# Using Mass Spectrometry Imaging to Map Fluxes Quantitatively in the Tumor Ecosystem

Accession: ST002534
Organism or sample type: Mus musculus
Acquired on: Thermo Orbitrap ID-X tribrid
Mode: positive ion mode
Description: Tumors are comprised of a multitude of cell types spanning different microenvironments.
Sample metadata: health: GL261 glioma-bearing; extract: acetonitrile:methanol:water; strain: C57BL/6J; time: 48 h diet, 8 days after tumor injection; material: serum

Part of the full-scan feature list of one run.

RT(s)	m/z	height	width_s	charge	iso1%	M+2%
209	348.202	1.1e4	29	-	-	-
209	135.117	1.0e4	8	-	-	-
211	366.186	1.3e5	12	-	-	-
211	574.271	1.0e5	12	-	-	-
211	97.065	8.7e4	34	-	-	-
211	172.133	8.0e4	36	-	-	-
211	109.101	6.1e4	36	-	-	-
211	151.096	3.6e4	15	-	-	-
211	470.159	2.8e4	10	-	-	-
211	178.086	2.6e4	17	-	-	-
211	444.163	2.3e4	10	-	-	-
211	290.160	2.3e4	34	-	-	-
211	200.164	2.2e4	36	-	-	-
211	304.175	2.1e4	40	-	-	-
211	226.144	1.7e4	36	-	-	-
211	163.075	1.7e4	32	-	-	-
211	380.228	1.7e4	36	-	-	-
211	378.212	1.7e4	34	-	-	-
211	193.122	1.7e4	38	-	-	-
211	177.127	1.4e4	29	-	-	-
211	91.042	1.3e4	8	-	-	-
211	396.223	1.2e4	15	-	-	-
211	361.366	1.1e4	53	-	-	-
211	227.139	1.1e4	23	-	-	-
211	128.107	1.1e4	17	-	-	-
211	242.158	9.3e3	40	-	-	-
213	166.082	1.6e5	12	-	-	-
213	119.073	1.0e5	19	-	-	-
213	95.049	9.7e4	19	-	-	-
213	194.085	9.5e4	27	-	-	-
213	120.077	8.1e4	13	-	-	-
213	548.137	7.8e4	15	-	-	-
213	237.911	7.5e4	21	-	-	-
213	166.080	6.8e4	10	-	-	-
213	169.086	4.6e4	34	-	-	-
213	137.096	4.4e4	34	-	-	-
213	121.065	4.0e4	19	-	-	-
213	116.037	4.0e4	19	-	-	-
213	322.848	3.8e4	21	-	-	-
213	200.128	3.7e4	27	-	-	-
213	405.039	3.4e4	23	-	-	-
213	402.667	3.3e4	12	-	-	-
213	94.065	2.9e4	32	-	-	-
213	157.061	2.8e4	29	-	-	-
213	211.133	2.7e4	36	-	-	-
213	246.133	2.4e4	25	-	-	-
213	141.091	2.3e4	36	-	-	-
213	269.247	2.3e4	34	-	-	-
213	360.165	2.2e4	10	-	-	-
213	414.233	2.2e4	23	-	-	-
213	531.408	2.2e4	25	-	-	-
213	408.223	2.1e4	29	-	-	-
213	226.180	2.1e4	36	-	-	-
213	191.094	2.1e4	34	-	-	-
213	124.084	2.0e4	29	-	-	-
213	132.138	1.8e4	128	-	-	-
213	228.123	1.8e4	38	-	-	-
213	371.265	1.8e4	36	-	-	-
213	149.023	1.7e4	34	-	-	-
213	139.112	1.7e4	32	-	-	-
213	173.117	1.7e4	29	-	-	-
213	148.076	1.7e4	19	-	-	-
213	192.097	1.7e4	27	-	-	-
213	522.002	1.7e4	23	-	-	-
213	257.149	1.5e4	21	-	-	-
213	547.140	1.5e4	10	-	-	-
213	298.114	1.5e4	25	-	-	-
213	269.955	1.5e4	8	-	-	-
213	131.070	1.5e4	21	-	-	-
213	157.086	1.4e4	29	-	-	-
213	495.343	1.4e4	15	-	-	-
213	432.238	1.3e4	36	-	-	-
213	149.096	1.2e4	23	-	-	-
213	127.050	1.1e4	23	-	-	-
213	239.128	1.1e4	25	-	-	-
216	107.049	1.8e5	15	-	-	-
216	166.082	1.7e5	12	-	-	-
216	93.070	1.4e5	19	-	-	-
216	144.081	9.8e4	19	-	-	-
216	120.085	8.2e4	13	-	-	-
216	190.086	7.1e4	17	-	-	-
216	167.083	6.6e4	17	-	-	-
216	259.165	6.3e4	34	-	-	-
216	105.070	5.4e4	29	-	-	-
216	166.092	5.1e4	19	-	-	-
216	217.118	3.4e4	40	-	-	-
216	404.218	3.3e4	19	-	-	-
216	626.114	3.1e4	15	-	-	-
216	318.191	3.1e4	31	-	-	-
216	173.408	3.0e4	32	-	-	-
216	166.078	2.7e4	17	-	-	-
216	166.093	2.5e4	23	-	-	-
216	145.097	2.3e4	31	-	-	-
216	488.249	2.2e4	23	-	-	-
216	536.394	2.2e4	15	-	-	-
216	79.054	2.2e4	19	-	-	-
216	472.254	2.1e4	23	-	-	-
216	120.094	2.0e4	13	-	-	-
216	284.331	1.7e4	38	-	-	-
216	114.056	1.6e4	21	-	-	-
216	209.117	1.6e4	29	-	-	-
216	562.286	1.5e4	13	-	-	-
216	185.117	1.2e4	29	-	-	-
216	558.291	1.2e4	13	-	-	-
216	258.181	1.1e4	27	-	-	-
218	331.165	1.5e5	15	1	24	-
218	166.090	1.4e5	15	1	10	58
218	106.065	3.7e4	32	-	-	-
218	115.087	3.1e4	15	-	-	-
218	146.027	2.2e4	27	-	-	-
218	142.065	2.0e4	19	-	-	-
218	312.362	1.4e4	44	-	-	-
218	149.132	1.2e4	25	-	-	-
220	151.144	1.6e5	15	-	-	-
220	244.063	8.8e4	21	-	-	-
220	121.078	7.8e4	17	-	-	-
220	123.964	6.6e4	29	-	-	-
220	365.316	3.8e4	50	1	30	-
220	111.044	3.7e4	34	-	-	-
220	77.039	3.5e4	17	-	-	-
220	151.096	3.4e4	15	-	-	-
220	117.057	2.7e4	15	-	-	-
220	500.249	2.5e4	19	-	-	-
220	120.088	2.3e4	15	-	-	-
220	269.035	2.2e4	19	-	-	-
220	470.238	2.2e4	17	-	-	-
220	144.986	2.1e4	27	-	-	-
220	150.055	2.0e4	38	-	-	-
220	237.087	1.6e4	25	-	-	-
220	97.040	1.5e4	17	-	-	-
220	77.073	1.5e4	10	-	-	-
220	410.217	1.3e4	10	-	-	-
220	546.291	1.3e4	8	-	-	-
220	146.137	1.2e4	17	-	-	-
220	75.010	1.2e4	38	-	-	-
220	81.053	1.0e4	11	-	-	-
220	85.065	9.7e3	15	-	-	-
220	296.258	9.5e3	17	-	-	-
222	120.084	1.4e5	23	-	-	-
222	120.084	9.1e4	11	-	-	-
222	828.533	3.1e4	23	1	45	-
222	153.091	3.1e4	36	-	-	-
222	188.068	2.9e4	15	-	-	-
222	151.112	1.9e4	32	-	-	-
222	426.212	1.8e4	15	-	-	-
222	144.979	1.6e4	23	-	-	-
222	574.286	1.4e4	8	-	-	-
222	138.066	1.2e4	27	-	-	-
222	420.332	1.1e4	25	-	-	-
222	182.154	1.1e4	17	-	-	-
224	166.091	6.6e4	23	1	20	-
224	599.980	2.2e4	19	-	-	-
224	677.957	1.7e4	13	-	-	-
224	144.985	1.5e4	19	-	-	-
224	147.117	1.1e4	13	-	-	-
226	116.064	7.9e4	15	-	-	-
226	122.094	3.2e4	17	-	-	-
226	112.053	1.5e4	11	-	-	-
226	210.133	1.5e4	23	-	-	-
226	147.092	1.2e4	15	-	-	-
226	90.055	8.7e3	17	-	-	-
228	86.060	1.0e5	15	-	-	-
228	304.300	8.9e4	50	1	30	-
228	228.098	7.3e4	15	-	-	-
228	201.102	6.9e4	32	-	-	-
228	129.066	6.8e4	36	-	-	-
228	123.055	5.1e4	29	-	-	-
228	95.086	4.5e4	38	-	-	-
228	250.118	3.3e4	34	-	-	-
228	189.087	2.9e4	36	-	-	-
228	125.096	2.6e4	36	-	-	-
228	455.188	2.5e4	11	-	-	-
228	165.091	2.2e4	50	-	-	-
228	160.097	1.7e4	34	-	-	-
228	186.149	1.6e4	15	-	-	-
228	127.087	1.2e4	11	-	-	-
228	132.081	1.1e4	15	-	-	-
228	134.071	1.1e4	11	-	-	-
228	176.107	1.1e4	15	-	-	-
228	187.108	1.1e4	15	-	-	-
230	168.069	1.6e5	27	-	-	-
230	114.091	1.4e5	36	-	-	-
230	130.086	1.2e5	34	-	-	-
230	192.102	1.1e5	25	1	13	-
230	128.071	8.4e4	34	-	-	-
230	368.425	6.3e4	163	1	27	-
230	126.066	6.0e4	13	-	-	-
230	106.086	5.4e4	21	-	-	-
230	172.116	5.3e4	36	-	-	-
230	111.080	5.0e4	36	-	-	-
230	234.077	5.0e4	32	-	-	-
230	121.101	4.0e4	38	-	-	-
230	151.087	3.8e4	34	-	-	-
230	155.107	3.7e4	34	-	-	-
230	182.084	3.2e4	23	-	-	-
230	83.049	3.1e4	36	-	-	-
230	227.200	3.0e4	32	-	-	-
230	121.040	3.0e4	17	-	-	-
230	130.050	2.9e4	36	-	-	-
230	148.097	2.8e4	13	-	-	-
230	159.113	2.6e4	15	-	-	-
230	387.180	2.4e4	34	-	-	-
230	335.130	2.4e4	21	-	-	-
230	191.085	2.2e4	11	-	-	-
230	250.080	2.1e4	11	-	-	-
230	129.102	2.0e4	38	-	-	-
230	255.159	2.0e4	40	-	-	-
230	107.086	2.0e4	34	-	-	-
230	143.081	1.8e4	32	-	-	-
230	228.232	1.8e4	15	-	-	-
230	610.184	1.8e4	25	-	-	-
230	171.102	1.7e4	32	-	-	-
230	276.196	1.7e4	15	-	-	-
230	184.133	1.7e4	25	-	-	-
230	98.984	1.6e4	19	-	-	-
230	95.024	1.6e4	15	-	-	-
230	170.056	1.5e4	25	-	-	-
230	101.071	1.5e4	40	-	-	-
230	98.096	1.5e4	15	-	-	-
230	139.123	1.5e4	15	-	-	-
230	237.185	1.5e4	23	-	-	-
230	276.159	1.4e4	23	-	-	-
230	256.263	1.3e4	11	-	-	-
230	171.121	1.3e4	13	-	-	-
230	163.132	1.3e4	21	-	-	-
230	138.055	1.3e4	15	-	-	-
230	198.112	1.2e4	11	-	-	-
230	244.154	1.1e4	11	-	-	-
230	288.180	1.0e4	17	-	-	-
235	118.066	1.8e5	13	-	-	-
235	123.117	2.0e4	34	-	-	-
235	175.023	1.4e4	8	-	-	-
235	125.090	1.3e4	23	-	-	-
237	631.123	3.6e4	13	-	-	-
237	157.170	1.6e4	42	-	-	-
237	684.203	1.1e4	69	-	-	-
239	118.081	1.1e5	21	-	-	-
239	118.078	4.7e4	23	-	-	-
241	204.117	1.2e5	17	-	-	-
241	257.147	7.2e4	10	-	-	-
241	156.042	2.4e4	11	-	-	-
241	117.705	1.4e4	10	-	-	-
243	205.120	1.6e5	8	-	-	-
243	173.408	6.2e4	25	-	-	-
243	323.208	5.9e4	10	-	-	-
243	102.055	3.6e4	19	-	-	-
243	204.141	2.9e4	8	-	-	-
243	196.063	2.8e4	15	-	-	-
243	206.145	2.8e4	12	-	-	-
243	329.174	2.7e4	17	-	-	-
243	102.091	2.5e4	23	-	-	-
243	118.469	1.7e4	17	-	-	-
245	118.093	1.1e5	14	-	-	-
245	118.080	1.1e5	8	-	-	-
245	204.115	1.1e5	14	-	-	-
245	205.132	9.0e4	21	-	-	-
245	206.122	8.2e4	17	-	-	-
245	204.132	6.9e4	19	-	-	-
245	176.139	6.6e4	12	-	-	-
245	205.131	6.4e4	12	-	-	-
245	321.202	5.0e4	10	1	33	-
245	118.008	4.9e4	19	-	-	-
245	118.067	4.8e4	10	-	-	-
245	118.164	4.5e4	19	-	-	-
245	408.149	3.4e4	10	-	-	-
245	204.133	3.4e4	14	-	-	-
245	288.192	2.6e4	15	-	-	-
247	147.056	1.7e5	14	-	-	-
247	146.053	6.7e4	12	-	-	-
247	340.394	2.9e4	38	-	-	-
247	603.497	2.1e4	37	-	-	-
247	492.280	1.4e4	16	-	-	-
247	202.078	1.3e3	10	-	-	-
249	132.098	1.1e5	12	-	-	-
249	564.167	5.8e4	14	-	-	-
249	137.041	5.3e4	16	-	-	-
249	546.307	1.6e4	29	-	-	-
249	451.039	1.2e4	16	-	-	-
251	541.182	1.2e5	14	-	-	-
251	133.099	7.3e4	12	-	-	-
251	545.195	5.1e4	12	-	-	-
251	151.096	3.5e4	12	-	-	-
251	546.199	3.4e4	8	-	-	-
251	438.270	2.6e4	21	-	-	-
251	512.306	1.6e4	25	-	-	-
253	273.101	1.6e5	12	-	-	-
253	132.098	1.3e5	14	-	-	-
253	559.150	1.1e5	14	1	34	23
253	327.141	9.5e4	10	-	-	-
253	141.059	7.8e4	14	-	-	-
253	307.044	7.6e4	20	1	19	-
253	94.040	7.4e4	12	-	-	-
253	547.202	3.8e4	10	-	-	-
253	563.164	2.3e4	12	-	-	-
253	759.573	2.0e4	35	-	-	-
253	332.158	1.9e4	8	-	-	-
253	450.270	1.5e4	31	-	-	-
253	198.087	1.4e4	19	-	-	-
255	186.112	1.7e5	14	-	-	-
255	296.087	8.6e4	20	-	-	-
255	129.066	4.8e4	27	-	-	-
255	137.053	3.7e4	12	-	-	-
255	405.199	3.6e4	20	-	-	-
255	270.085	2.6e4	14	-	-	-
255	599.090	2.3e4	10	-	-	-
255	502.410	2.3e4	19	-	-	-
255	436.254	2.1e4	21	-	-	-
255	565.171	2.1e4	12	-	-	-
255	420.259	2.1e4	27	-	-	-
255	182.084	2.1e4	31	-	-	-
255	466.264	2.0e4	35	-	-	-
255	200.165	1.8e4	42	-	-	-
255	373.062	1.7e4	10	-	-	-
255	107.086	1.6e4	52	-	-	-
255	398.167	1.5e4	10	-	-	-
255	101.071	1.5e4	40	-	-	-
255	213.148	1.5e4	48	-	-	-
255	137.064	1.4e4	12	-	-	-
255	537.535	1.4e4	27	-	-	-
255	371.265	1.4e4	14	-	-	-
255	376.233	1.4e4	19	-	-	-
255	193.122	1.3e4	48	-	-	-
255	156.102	1.3e4	19	-	-	-
255	156.138	1.2e4	29	-	-	-
255	168.102	1.1e4	12	-	-	-
257	230.248	1.6e5	23	1	12	-
257	400.183	1.3e5	21	1	27	12
257	137.050	7.2e4	16	-	-	-
257	294.080	5.6e4	20	-	-	-
257	218.139	3.7e4	16	-	-	-
257	174.112	3.1e4	19	-	-	-
257	150.077	2.5e4	10	-	-	-
257	680.480	2.3e4	54	-	-	-
257	380.228	2.1e4	19	-	-	-
257	372.151	1.6e4	10	-	-	-
257	146.027	1.5e4	23	-	-	-
257	255.159	1.4e4	33	-	-	-
257	147.076	1.4e4	8	-	-	-
257	663.454	1.3e4	46	-	-	-
257	404.196	1.2e4	10	-	-	-
257	177.127	1.1e4	12	-	-	-
257	763.587	9.8e3	10	-	-	-
259	477.173	3.7e4	10	-	-	-
259	145.097	1.8e4	23	-	-	-
259	138.066	1.7e4	40	-	-	-
259	92.016	1.6e4	29	-	-	-
259	269.247	1.5e4	56	-	-	-
259	362.217	1.2e4	19	-	-	-
259	335.131	1.2e4	21	-	-	-
259	494.296	1.1e4	19	-	-	-
259	159.113	9.0e3	21	-	-	-
261	94.065	1.1e5	15	-	-	-
261	84.081	5.9e4	21	-	-	-
261	139.075	2.9e4	52	-	-	-
261	151.096	2.3e4	15	-	-	-
261	454.265	2.2e4	31	-	-	-
261	794.548	2.1e4	31	1	53	-
261	181.122	1.6e4	52	-	-	-
261	268.104	1.1e4	33	-	-	-
261	510.291	1.1e4	8	-	-	-
261	140.107	9.3e3	15	-	-	-
261	127.087	8.7e3	21	-	-	-
264	192.065	1.1e5	15	-	-	-
264	146.060	7.3e4	15	-	-	-
264	136.076	4.9e4	17	-	-	-
264	372.036	4.1e4	15	-	-	-
264	157.097	3.5e4	13	-	-	-
264	115.075	3.1e4	31	-	-	-
264	155.107	2.4e4	56	-	-	-
264	174.055	2.1e4	15	-	-	-
264	370.234	1.9e4	23	-	-	-
264	123.117	1.9e4	42	-	-	-
264	120.044	1.8e4	14	-	-	-
264	374.035	1.7e4	16	-	-	-
264	142.086	1.5e4	27	-	-	-
264	448.254	1.5e4	12	-	-	-
264	180.053	1.5e4	17	-	-	-
264	81.053	1.3e4	35	-	-	-
264	149.133	1.3e4	27	-	-	-
264	163.075	1.3e4	44	-	-	-
264	99.080	1.3e4	27	-	-	-
264	788.607	1.2e4	44	-	-	-
264	762.583	1.1e4	27	-	-	-
264	378.212	9.2e3	21	-	-	-
266	263.196	1.8e5	10	1	12	-
266	132.105	1.3e5	13	-	-	-
266	214.253	8.5e4	29	1	20	-
266	157.061	7.7e4	25	-	-	-
266	97.065	6.5e4	44	-	-	-
266	133.099	6.3e4	17	-	-	-
266	210.079	5.6e4	19	-	-	-
266	154.084	4.5e4	13	-	-	-
266	87.093	3.5e4	10	-	-	-
266	132.108	2.9e4	8	-	-	-
266	392.228	2.5e4	27	-	-	-
266	285.178	2.3e4	8	-	-	-
266	478.122	2.3e4	10	-	-	-
266	318.191	2.0e4	19	-	-	-
266	221.092	2.0e4	17	-	-	-
266	86.093	2.0e4	19	-	-	-
